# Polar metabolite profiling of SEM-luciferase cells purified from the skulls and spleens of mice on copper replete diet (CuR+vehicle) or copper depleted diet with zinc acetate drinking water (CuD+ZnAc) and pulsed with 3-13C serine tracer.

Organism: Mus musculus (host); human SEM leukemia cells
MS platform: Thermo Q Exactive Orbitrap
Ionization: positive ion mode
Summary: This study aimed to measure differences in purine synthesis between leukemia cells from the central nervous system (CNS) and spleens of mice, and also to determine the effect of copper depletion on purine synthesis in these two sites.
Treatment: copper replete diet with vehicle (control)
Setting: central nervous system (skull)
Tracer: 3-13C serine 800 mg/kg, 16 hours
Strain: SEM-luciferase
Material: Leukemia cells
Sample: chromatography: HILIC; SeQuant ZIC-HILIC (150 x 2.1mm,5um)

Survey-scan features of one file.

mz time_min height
382.115 6.16 8.1e5
116.076 6.16 5.8e5
160.096 6.16 4.8e5
116.037 6.16 3.9e5
116.077 6.16 3.5e5
273.100 6.16 2.2e5
469.371 6.16 1.7e5
385.055 6.16 1.6e5
221.014 6.16 1.4e5
229.150 6.18 8.9e5
778.485 6.18 5.3e5
289.063 6.18 4.5e5
428.059 6.18 4.4e5
480.086 6.18 4.0e5
815.435 6.18 2.3e5
327.018 6.18 1.9e5
170.084 6.18 1.8e5
85.028 6.18 1.8e5
424.067 6.18 1.7e5
129.065 6.18 1.5e5
112.095 6.18 1.5e5
184.072 6.18 1.4e5
115.050 6.18 1.3e5
319.050 6.20 7.1e5
499.037 6.20 5.6e5
461.332 6.20 3.6e5
189.123 6.20 3.5e5
359.237 6.20 3.3e5
260.069 6.20 3.3e5
171.089 6.20 3.3e5
159.112 6.20 3.0e5
297.123 6.20 2.4e5
411.355 6.20 2.3e5
182.088 6.20 1.9e5
349.060 6.20 1.9e5
447.029 6.20 1.7e5
323.066 6.20 1.6e5
173.055 6.22 7.5e5
209.043 6.22 6.2e5
702.979 6.22 4.4e5
121.064 6.22 4.4e5
141.018 6.22 4.0e5
126.102 6.22 3.8e5
182.071 6.22 2.8e5
442.338 6.22 2.6e5
185.044 6.22 2.6e5
318.067 6.22 2.3e5
156.065 6.22 2.0e5
814.600 6.22 1.9e5
429.363 6.22 1.7e5
156.138 6.22 1.5e5
126.054 6.22 1.4e5
137.082 6.24 5.5e5
125.070 6.24 4.4e5
183.028 6.24 4.3e5
140.081 6.24 4.2e5
85.076 6.24 3.8e5
151.096 6.24 3.0e5
113.071 6.24 3.0e5
144.096 6.24 3.0e5
255.037 6.24 2.8e5
166.097 6.24 2.3e5
808.553 6.24 1.8e5
186.112 6.24 1.8e5
129.102 6.24 1.7e5
230.154 6.24 1.3e5
130.067 6.26 9.0e5
118.065 6.26 7.5e5
279.062 6.26 6.4e5
547.093 6.26 4.2e5
117.067 6.26 4.1e5
113.023 6.26 3.7e5
173.081 6.26 3.1e5
750.375 6.26 3.0e5
723.480 6.26 2.8e5
396.177 6.26 2.6e5
262.121 6.26 2.5e5
173.044 6.26 2.5e5
569.075 6.26 2.5e5
201.050 6.26 2.5e5
309.126 6.26 2.4e5
117.102 6.26 2.2e5
150.997 6.26 1.9e5
483.379 6.26 1.6e5
759.542 6.26 1.5e5
127.075 6.27 6.4e5
445.128 6.27 5.0e5
142.095 6.27 4.5e5
121.064 6.27 4.3e5
326.071 6.27 3.2e5
224.056 6.27 2.7e5
269.032 6.27 2.5e5
162.008 6.27 2.0e5
201.159 6.27 1.8e5
142.086 6.27 1.7e5
118.081 6.27 1.6e5
95.060 6.29 1.6e5
454.151 6.31 8.8e5
156.074 6.31 6.3e5
256.087 6.31 4.3e5
122.071 6.31 3.2e5
155.033 6.31 2.0e5
410.352 6.33 8.6e5
301.041 6.33 6.8e5
247.052 6.33 6.2e5
146.980 6.33 5.9e5
263.080 6.33 3.7e5
156.149 6.33 3.2e5
267.040 6.33 2.9e5
226.042 6.33 2.1e5
114.110 6.33 2.1e5
228.055 6.33 1.9e5
472.310 6.33 1.8e5
387.070 6.33 1.5e5
196.096 6.33 1.4e5
228.228 6.33 1.4e5
269.203 6.33 1.3e5
332.317 6.33 1.2e5
367.031 6.35 4.0e5
144.065 6.35 3.8e5
444.283 6.35 2.5e5
137.059 6.35 2.0e5
203.061 6.35 1.8e5
118.090 6.35 1.7e5
282.123 6.35 1.6e5
102.091 6.35 1.5e5
240.191 6.35 1.3e5
162.103 6.37 3.8e5
156.075 6.37 3.1e5
208.168 6.37 1.8e5
356.151 6.37 1.4e5
161.091 6.39 7.0e5
498.053 6.39 2.5e5
506.224 6.39 2.3e5
164.055 6.39 2.2e5
231.185 6.39 2.1e5
128.953 6.39 1.7e5
256.221 6.39 1.5e5
267.188 6.39 1.2e5
114.066 6.39 1.2e5
171.076 6.41 6.5e5
146.081 6.41 6.2e5
302.232 6.41 4.0e5
198.075 6.41 3.5e5
435.194 6.41 3.2e5
438.196 6.41 3.1e5
308.058 6.41 2.2e5
382.323 6.41 1.6e5
280.153 6.41 1.6e5
370.313 6.41 1.4e5
136.112 6.41 1.4e5
164.116 6.43 5.7e5
371.094 6.43 4.6e5
162.117 6.43 4.5e5
247.160 6.43 2.7e5
274.095 6.43 2.5e5
112.075 6.43 2.4e5
429.363 6.43 1.7e5
160.133 6.45 6.1e5
192.086 6.45 1.8e5
289.239 6.45 1.3e5
98.071 6.47 7.1e5
227.209 6.47 3.2e5
158.117 6.47 1.3e5
163.109 6.49 3.6e5
458.281 6.49 3.5e5
150.075 6.49 2.4e5
329.034 6.49 2.0e5
441.921 6.49 1.8e5
512.383 6.49 1.6e5
200.183 6.49 1.5e5
290.231 6.49 1.4e5
115.050 6.49 1.3e5
112.086 6.50 7.8e5
173.091 6.50 3.8e5
456.891 6.50 2.4e5
146.112 6.50 1.8e5
162.119 6.52 7.0e5
243.044 6.52 2.1e5
162.123 6.52 2.0e5
142.086 6.52 1.8e5
142.049 6.52 1.6e5
347.043 6.52 1.5e5
96.080 6.52 1.4e5
324.276 6.52 1.4e5
350.289 6.52 1.3e5
440.918 6.54 8.2e5
162.106 6.54 7.1e5
234.093 6.54 6.8e5
294.072 6.54 6.1e5
275.066 6.54 5.7e5
251.982 6.54 4.9e5
236.994 6.54 4.2e5
300.190 6.54 3.1e5
207.016 6.54 2.5e5
316.050 6.54 2.5e5
429.264 6.54 2.4e5
251.179 6.54 2.2e5
342.087 6.54 2.2e5
277.031 6.54 2.1e5
162.056 6.54 2.0e5
387.116 6.54 1.9e5
280.093 6.54 1.8e5
489.332 6.54 1.7e5
156.987 6.54 1.6e5
274.179 6.54 1.5e5
483.379 6.54 1.5e5
120.080 6.54 1.5e5
242.207 6.54 1.4e5
796.510 6.54 1.4e5
147.114 6.54 1.3e5
75.075 6.54 1.3e5
257.021 6.54 1.3e5
249.102 6.56 8.2e5
412.367 6.56 8.0e5
518.223 6.56 3.4e5
281.130 6.56 3.3e5
385.055 6.56 3.1e5
170.117 6.56 3.1e5
426.346 6.56 2.9e5
255.003 6.56 2.4e5
193.001 6.56 1.8e5
155.081 6.56 1.4e5
250.172 6.56 1.4e5
269.203 6.56 1.0e5
144.101 6.58 3.6e5
227.180 6.58 2.8e5
363.075 6.58 2.3e5
407.089 6.58 2.2e5
223.098 6.58 1.3e5
428.359 6.60 6.3e5
247.123 6.60 2.3e5
597.937 6.60 1.6e5
252.084 6.60 1.6e5
449.997 6.60 1.3e5
439.357 6.60 1.1e5
384.292 6.60 9.9e4
365.155 6.62 3.5e5
345.065 6.62 3.1e5
343.279 6.62 2.2e5
428.059 6.62 2.2e5
380.099 6.62 1.4e5
432.255 6.62 1.2e5
190.034 6.62 1.1e5
136.112 6.64 1.4e5
157.097 6.66 1.2e5
649.431 6.68 7.9e5
286.239 6.68 6.6e5
273.246 6.68 2.6e5
213.121 6.68 2.5e5
443.279 6.68 2.5e5
329.048 6.68 2.1e5
386.143 6.68 1.6e5
115.050 6.68 1.2e5
126.054 6.68 1.2e5
403.063 6.68 1.1e5
277.080 6.70 3.9e5
135.101 6.70 2.2e5
375.072 6.70 1.9e5
144.138 6.70 1.9e5
461.181 6.70 1.3e5
631.953 6.70 1.3e5
214.069 6.72 4.4e5
137.034 6.72 1.8e5
98.071 6.74 5.5e5
140.081 6.74 4.5e5
97.076 6.74 4.3e5
122.071 6.74 2.9e5
165.113 6.74 2.1e5
114.066 6.74 1.8e5
188.034 6.74 1.7e5
207.122 6.74 1.6e5
115.086 6.74 1.6e5
144.157 6.75 2.1e5
232.077 6.77 4.5e5
149.026 6.77 2.8e5
225.045 6.77 2.3e5
147.022 6.77 2.2e5
370.149 6.77 1.9e5
188.127 6.77 1.5e5
252.102 6.79 6.8e5
145.099 6.79 3.2e5
162.075 6.79 2.8e5
811.105 6.79 2.6e5
167.044 6.79 2.6e5
116.074 6.79 2.3e5
687.948 6.79 2.3e5
192.040 6.79 1.7e5
218.984 6.79 1.6e5
366.281 6.79 1.6e5
324.203 6.79 1.5e5
267.188 6.79 1.3e5
172.066 6.81 4.0e5
185.055 6.83 5.2e5
204.085 6.83 4.2e5
362.104 6.83 3.4e5
197.137 6.83 1.8e5
216.083 6.83 1.2e5
276.135 6.85 7.9e5
810.102 6.85 6.9e5
483.024 6.85 5.4e5
505.005 6.85 2.3e5
71.939 6.85 1.9e5
366.957 6.85 1.6e5
709.483 6.85 1.3e5
244.148 6.85 1.2e5
260.178 6.85 1.1e5
211.945 6.85 1.1e5
324.994 6.87 4.4e5
224.110 6.87 2.5e5
210.195 6.87 2.3e5
224.974 6.87 1.9e5
306.984 6.87 1.7e5
439.078 6.87 1.6e5
71.938 6.87 1.5e5
354.971 6.87 1.3e5
272.992 6.87 1.2e5
174.127 6.87 1.1e5
98.984 6.89 6.3e5
300.983 6.89 5.8e5
140.010 6.89 4.4e5
192.042 6.89 2.8e5
152.070 6.89 2.4e5
538.026 6.89 2.2e5
242.170 6.89 1.6e5
155.010 6.89 1.2e5
285.004 6.91 7.4e5
366.097 6.91 3.0e5
298.991 6.91 2.7e5
211.017 6.91 2.0e5
229.953 6.91 1.8e5
289.239 6.91 1.6e5
320.987 6.93 7.9e5
291.012 6.93 7.0e5
270.035 6.93 5.2e5
431.359 6.93 4.9e5
296.994 6.93 4.6e5
304.990 6.93 3.3e5
305.099 6.93 3.3e5
708.482 6.93 2.6e5
362.953 6.93 2.6e5
213.014 6.93 2.2e5
159.149 6.93 1.9e5
366.121 6.93 1.6e5
565.022 6.93 1.6e5
486.326 6.93 1.5e5
320.996 6.93 1.5e5
422.083 6.93 1.4e5
182.164 6.95 4.9e5
168.076 6.95 1.9e5
256.169 6.95 1.5e5
118.090 6.95 1.2e5
192.041 6.97 3.3e5
384.130 6.97 3.1e5
290.259 6.97 2.2e5
844.407 6.97 2.0e5
259.085 6.97 2.0e5
193.046 6.97 1.5e5
256.221 6.97 1.2e5
406.110 6.98 6.2e5
271.035 6.98 3.7e5
185.164 6.98 2.4e5
150.127 6.98 1.9e5
326.075 6.98 1.8e5
188.101 6.98 1.4e5
193.001 6.98 1.4e5
282.123 6.98 1.2e5
75.055 7.00 4.1e5
231.045 7.00 2.5e5
87.091 7.00 1.7e5
200.127 7.00 1.4e5
432.362 7.00 1.3e5
196.060 7.00 1.1e5
181.008 7.04 7.7e5
237.191 7.04 2.1e5
163.132 7.04 1.5e5
196.981 7.04 1.2e5
255.037 7.06 4.4e5
354.067 7.06 3.6e5
151.096 7.06 2.5e5
207.122 7.06 1.8e5
120.080 7.06 1.4e5
746.572 7.06 1.4e5
266.165 7.06 1.3e5
449.311 7.06 1.3e5
631.953 7.06 1.0e5
254.102 7.08 2.0e5
203.137 7.08 1.9e5
157.133 7.08 1.7e5
244.148 7.08 1.3e5
198.112 7.08 1.2e5
230.002 7.10 1.4e5
186.148 7.10 1.4e5
299.150 7.10 1.3e5
228.051 7.12 2.4e5
180.101 7.12 1.9e5
131.162 7.14 7.0e5
211.167 7.14 3.4e5
156.080 7.14 1.7e5
118.090 7.16 1.2e5
